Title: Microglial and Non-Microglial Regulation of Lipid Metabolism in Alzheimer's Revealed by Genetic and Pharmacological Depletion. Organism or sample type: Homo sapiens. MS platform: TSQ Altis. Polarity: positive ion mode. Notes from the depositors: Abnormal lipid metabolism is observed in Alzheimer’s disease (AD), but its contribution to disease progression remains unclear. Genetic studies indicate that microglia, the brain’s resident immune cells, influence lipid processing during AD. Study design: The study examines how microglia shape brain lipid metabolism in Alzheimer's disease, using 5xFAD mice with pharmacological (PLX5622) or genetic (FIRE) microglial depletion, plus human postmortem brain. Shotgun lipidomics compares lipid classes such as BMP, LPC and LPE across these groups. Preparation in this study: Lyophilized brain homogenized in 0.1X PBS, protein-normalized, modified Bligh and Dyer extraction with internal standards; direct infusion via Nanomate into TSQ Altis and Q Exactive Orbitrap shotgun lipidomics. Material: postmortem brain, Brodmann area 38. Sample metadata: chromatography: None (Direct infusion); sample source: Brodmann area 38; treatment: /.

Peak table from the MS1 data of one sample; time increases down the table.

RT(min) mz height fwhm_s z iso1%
5.72 648.6 2.8e5 3 - -
5.72 690.3 2.5e5 7 - -
5.72 720.0 2.5e5 13 - -
5.73 969.8 2.9e5 21 - -
5.73 671.0 2.8e5 6 - -
5.73 610.8 2.8e5 4 - -
5.74 974.4 2.6e5 51 - -
5.74 923.9 2.2e5 10 - -
5.74 995.9 2.1e5 9 - -
5.76 950.7 2.7e5 34 - -
5.76 714.8 2.7e5 9 - -
5.76 964.0 2.4e5 11 - -
5.76 955.0 2.4e5 27 - -
5.76 884.9 2.2e5 9 - -
5.77 991.5 2.5e5 16 - -
5.77 867.7 2.4e5 4 - -
5.77 990.2 1.9e5 9 - -
5.78 881.4 2.7e5 23 - -
5.78 988.9 2.5e5 47 - -
5.78 618.0 2.4e5 10 - -
5.80 712.8 2.0e5 6 - -
5.81 969.4 2.5e5 33 - -
5.81 881.7 2.5e5 34 - -
5.81 937.8 2.5e5 26 - -
5.81 924.3 2.0e5 6 - -
5.82 657.1 2.6e5 26 - -
5.82 980.6 2.4e5 20 - -
5.84 950.2 2.2e5 10 - -
5.84 619.8 2.0e5 5 - -
5.85 888.6 2.8e5 16 - -
5.85 627.7 2.6e5 6 - -
5.85 689.9 2.6e5 11 - -
5.85 955.9 2.5e5 18 - -
5.85 638.0 2.2e5 7 - -
5.85 996.8 2.1e5 7 - -
5.85 984.2 1.7e5 14 - -
5.86 940.5 2.8e5 36 - -
5.86 857.5 2.8e5 33 - -
5.86 917.1 2.5e5 9 - -
5.86 998.7 2.5e5 34 - -
5.86 907.9 2.5e5 6 - -
5.86 926.1 2.4e5 25 - -
5.88 967.9 2.3e5 21 - -
5.89 978.9 2.8e5 42 - -
5.89 863.7 2.8e5 27 - -
5.89 996.4 2.7e5 34 - -
5.89 963.7 2.7e5 320 - -
5.89 906.4 2.6e5 14 - -
5.91 901.1 2.7e5 8 - -
5.91 619.4 2.7e5 24 - -
5.91 920.7 2.6e5 24 - -
5.91 867.8 2.6e5 4 - -
5.91 885.3 2.4e5 12 - -
5.92 954.5 2.8e5 11 - -
5.92 941.4 2.6e5 19 - -
5.92 981.0 2.4e5 10 - -
5.92 960.2 2.3e5 18 - -
5.93 933.7 2.8e5 18 - -
5.93 882.1 2.1e5 17 - -
5.95 690.9 2.9e5 21 - -
5.95 895.2 2.7e5 15 - -
5.95 990.7 2.5e5 22 - -
5.96 627.3 2.8e5 10 - -
5.96 924.0 2.5e5 6 - -
5.96 648.6 2.5e5 8 - -
5.96 992.9 2.5e5 3 - -
5.96 974.2 2.4e5 8 - -
5.96 998.3 1.9e5 18 - -
5.96 999.6 1.1e5 7 - -
5.97 982.4 2.7e5 28 - -
5.97 968.7 2.6e5 42 - -
5.99 893.8 2.5e5 18 - -
6.00 942.2 2.5e5 18 - -
6.00 999.1 2.4e5 14 - -
6.00 986.1 2.3e5 18 - -
6.00 654.8 2.2e5 4 - -
6.00 956.3 1.7e5 6 - -
6.01 880.9 2.7e5 11 - -
6.01 611.5 2.7e5 21 - -
6.01 892.9 2.6e5 9 - -
6.01 856.5 2.6e5 6 - -
6.01 895.9 2.6e5 10 - -
6.01 691.7 2.5e5 6 - -
6.01 900.3 2.4e5 8 - -
6.03 866.8 2.8e5 23 - -
6.03 958.7 2.8e5 77 - -
6.03 879.8 2.7e5 22 - -
6.03 885.5 2.5e5 43 - -
6.03 648.1 2.4e5 14 - -
6.03 924.8 2.2e5 7 - -
6.03 997.3 2.0e5 23 - -
6.04 660.6 2.8e5 9 - -
6.04 941.8 2.6e5 6 - -
6.04 901.1 2.6e5 10 - -
6.05 972.2 2.5e5 12 - -
6.05 983.5 2.5e5 42 - -
6.05 619.8 2.4e5 16 - -
6.05 894.2 2.4e5 26 - -
6.05 989.2 2.3e5 20 - -
6.07 924.4 2.9e5 48 - -
